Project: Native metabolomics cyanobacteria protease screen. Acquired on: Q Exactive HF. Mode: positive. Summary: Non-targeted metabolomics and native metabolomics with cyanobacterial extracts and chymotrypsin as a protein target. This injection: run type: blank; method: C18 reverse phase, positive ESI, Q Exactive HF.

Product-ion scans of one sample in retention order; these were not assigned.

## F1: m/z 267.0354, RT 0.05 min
61.0117 3
73.0474 100
75.0275 2
91.0578 94
192.9838 3
210.9913 2
211.0279 6
225.0423 7
227.0219 9
229.0015 36
240.9473 6
247.0129 6
248.9899 4
250.9700 4
251.0024 7
252.9832 28
265.0192 19
267.0353 20

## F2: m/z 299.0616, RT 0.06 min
73.0475 27
91.0578 15
99.8933 12
111.8475 12
222.8005 27
234.9034 15
268.9977 31
283.0501 20
285.0282 100

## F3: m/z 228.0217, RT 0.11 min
57.0705 100
137.0924 70

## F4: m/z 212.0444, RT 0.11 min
61.8565 37
71.5532 34
169.3479 45
212.0459 100

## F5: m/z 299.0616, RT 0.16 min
55.9548 9
91.0577 21
132.0288 9
224.2317 11
227.0390 15
267.0704 10
268.9973 26
285.0287 100

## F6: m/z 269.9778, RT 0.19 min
73.0470 4
74.0468 2
91.0575 4
92.0563 2
93.0542 2
122.0590 2
224.2225 3
255.9601 2
267.9980 7
268.0851 2
269.9769 100

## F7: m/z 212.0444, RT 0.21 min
50.3492 59
52.3757 62
83.2994 70
212.0468 100

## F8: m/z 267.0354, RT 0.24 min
61.0116 3
73.0474 100
75.0272 3
91.0578 97
192.9834 2
210.9917 3
211.0270 6
225.0428 6
227.0219 12
229.0013 42
240.9462 8
247.0126 6
248.9877 5
250.9706 5
251.0045 9
252.9532 2
252.9831 28
253.9561 2
265.0194 23
267.0352 23

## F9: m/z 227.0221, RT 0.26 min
85.9115 97
112.1128 83
210.9907 100

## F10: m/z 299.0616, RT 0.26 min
61.0925 10
73.0476 18
91.0580 17
222.8076 16
268.9958 40
283.0506 20
285.0278 100

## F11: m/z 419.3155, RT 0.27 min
57.0706 56
71.0862 93
85.1016 67
149.0234 100

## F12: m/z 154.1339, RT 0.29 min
51.9407 4
55.9351 5
68.9434 4
68.9631 16
69.9616 16
70.9423 5
71.9299 2
71.9409 3
80.9456 2
86.9735 5
109.9589 7
109.9893 7
112.9722 3
115.9704 3
116.9665 15
118.9433 2
127.9997 6
128.9511 4
129.9859 29
130.9638 27
130.9819 98
131.9615 60
148.9735 49
149.0116 3
149.9720 100

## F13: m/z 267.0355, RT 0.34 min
73.0474 81
91.0579 100
172.9941 8
195.8589 7
227.0217 11
229.0018 43
240.9468 9
252.9838 32
265.0209 17
267.0352 22

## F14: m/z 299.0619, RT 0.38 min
52.9298 4
62.9538 4
73.0477 5
165.9507 4
256.9004 5
270.3265 5
281.0512 9
283.0310 15
285.0280 15
291.9617 5
299.0618 100

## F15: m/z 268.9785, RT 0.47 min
204.9161 2
254.9618 3
266.9989 3
268.9778 100

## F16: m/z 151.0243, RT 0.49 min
67.0548 34
81.0703 27
95.0499 17
95.0861 43
107.0861 32
109.0654 17
109.1013 29
117.9666 16
123.0803 23
128.1260 14
151.0245 100

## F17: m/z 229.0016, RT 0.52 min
99.0192 5
190.9846 8
210.9911 6
221.2563 12
229.0011 100

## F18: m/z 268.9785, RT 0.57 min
58.9236 1
224.2298 2
253.9558 2
254.9625 2
266.9992 2
268.9780 100

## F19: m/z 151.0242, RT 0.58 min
81.0704 30
93.0545 19
95.0497 16
95.0859 25
105.0709 19
109.0651 31
109.1011 28
117.9660 25
123.0812 16
128.0200 21
139.1249 15
151.0241 100

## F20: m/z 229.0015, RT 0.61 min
64.0400 4
180.2016 5
190.9847 6
198.7695 5
229.0009 100

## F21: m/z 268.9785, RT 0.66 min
50.0370 1
67.9866 1
235.9724 2
254.9607 2
266.9978 2
268.9778 100

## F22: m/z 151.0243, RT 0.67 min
67.0548 31
81.0703 29
95.0859 49
107.0855 21
109.0648 27
116.9658 19
117.9663 40
123.0802 24
128.1476 16
133.0643 18
151.0239 100

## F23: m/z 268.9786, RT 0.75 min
73.0474 1
128.9948 2
214.7644 1
266.9988 3
268.9781 100

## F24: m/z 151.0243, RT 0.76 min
81.0701 24
93.0552 14
95.0859 35
105.0699 16
107.0859 18
109.0648 17
116.9662 15
117.9667 21
151.0240 100

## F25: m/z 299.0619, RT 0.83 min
52.0452 3
109.1235 3
180.1362 4
224.2206 4
250.9989 3
253.1950 3
266.9970 4
281.0520 6
283.0292 19
285.0285 5
299.0615 100

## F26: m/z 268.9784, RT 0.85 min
224.2271 2
254.9609 3
266.9999 2
268.9777 100

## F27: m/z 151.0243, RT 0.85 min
81.0707 26
95.0861 33
109.0652 18
109.1013 24
128.0193 34
151.0237 100

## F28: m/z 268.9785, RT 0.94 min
111.1239 2
156.0231 1
238.8051 2
254.9600 2
267.0005 3
268.9780 100

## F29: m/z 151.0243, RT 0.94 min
73.0475 15
91.0582 20
95.0860 42
109.0654 23
109.1017 24
123.0812 25
128.0195 31
151.0246 100

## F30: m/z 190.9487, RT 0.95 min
57.0706 8
160.9380 19
178.9486 100
190.9483 12

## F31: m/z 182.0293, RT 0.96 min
80.9456 8
98.9561 3
116.9665 16
130.9820 20
131.9533 2
144.0017 3
144.9976 13
154.9827 3
156.9975 7
159.0132 100
175.0081 4
176.9808 2

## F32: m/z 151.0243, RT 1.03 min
67.0547 31
95.0861 50
96.9292 29
105.0703 41
109.0654 48
109.1016 33
119.9217 27
128.0197 64
146.0297 28
151.0246 100

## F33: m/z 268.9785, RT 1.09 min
50.6049 3
65.6876 3
69.2211 3
70.6220 3
241.3723 3
268.9776 100

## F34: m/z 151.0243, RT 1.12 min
73.0472 19
81.0709 23
95.0861 35
105.0706 22
109.0658 24
128.0194 26
151.0246 100

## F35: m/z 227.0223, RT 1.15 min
69.0706 7
86.0969 9
91.9374 8
95.0860 7
210.9911 10
227.0219 100

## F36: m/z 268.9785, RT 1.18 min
224.2128 3
257.2367 3
267.0007 2
268.9778 100

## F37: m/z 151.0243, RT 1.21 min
81.0703 34
95.0858 42
109.0649 28
151.0244 100

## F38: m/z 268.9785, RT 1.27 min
152.8337 2
224.2133 2
266.9983 3
268.9780 100

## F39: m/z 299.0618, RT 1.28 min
54.0165 5
73.0475 7
283.0305 25
285.0302 13
299.0618 100

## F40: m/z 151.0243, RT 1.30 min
81.0704 22
83.9660 18
95.0860 29
105.0703 27
109.0651 30
128.0191 21
151.0242 100

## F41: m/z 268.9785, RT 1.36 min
59.0290 2
221.2677 2
266.9991 2
268.9782 100

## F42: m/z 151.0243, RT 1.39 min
81.0705 29
91.0575 28
95.0858 34
105.0701 23
108.0047 23
109.0652 46
109.1017 28
123.0808 28
123.1172 23
127.1293 21
151.0245 100

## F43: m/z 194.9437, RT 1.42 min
89.0604 7
166.9460 8
171.9964 14
176.9334 7
194.9438 100

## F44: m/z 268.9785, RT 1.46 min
81.8710 2
104.0940 2
220.2332 2
224.2083 2
266.9991 4
268.9780 100

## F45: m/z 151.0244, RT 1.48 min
95.0860 22
101.9853 15
109.0650 25
109.1021 19
117.8352 16
117.9668 20
123.0810 16
128.0192 21
151.0246 100

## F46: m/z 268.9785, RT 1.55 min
82.0258 3
224.2255 3
245.2711 2
252.2319 2
254.9616 2
268.9784 100

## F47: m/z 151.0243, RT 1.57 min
81.0703 27
95.0489 19
95.0860 31
109.0651 40
117.9664 26
151.0240 100

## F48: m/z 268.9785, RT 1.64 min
53.5592 2
55.8347 3
60.6839 2
70.9020 2
268.9779 100

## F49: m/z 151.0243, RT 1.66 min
81.0703 27
95.0859 30
109.0650 24
117.9664 25
151.0242 100

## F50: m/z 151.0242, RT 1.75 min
57.8991 21
81.0703 26
93.0542 21
95.0860 34
109.0643 22
116.9662 20
117.9664 23
122.0828 25
123.0806 26
128.0188 20
151.0243 100

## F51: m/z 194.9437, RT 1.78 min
96.8630 5
136.0473 7
166.9466 10
171.9963 22
176.9333 10
194.9435 100
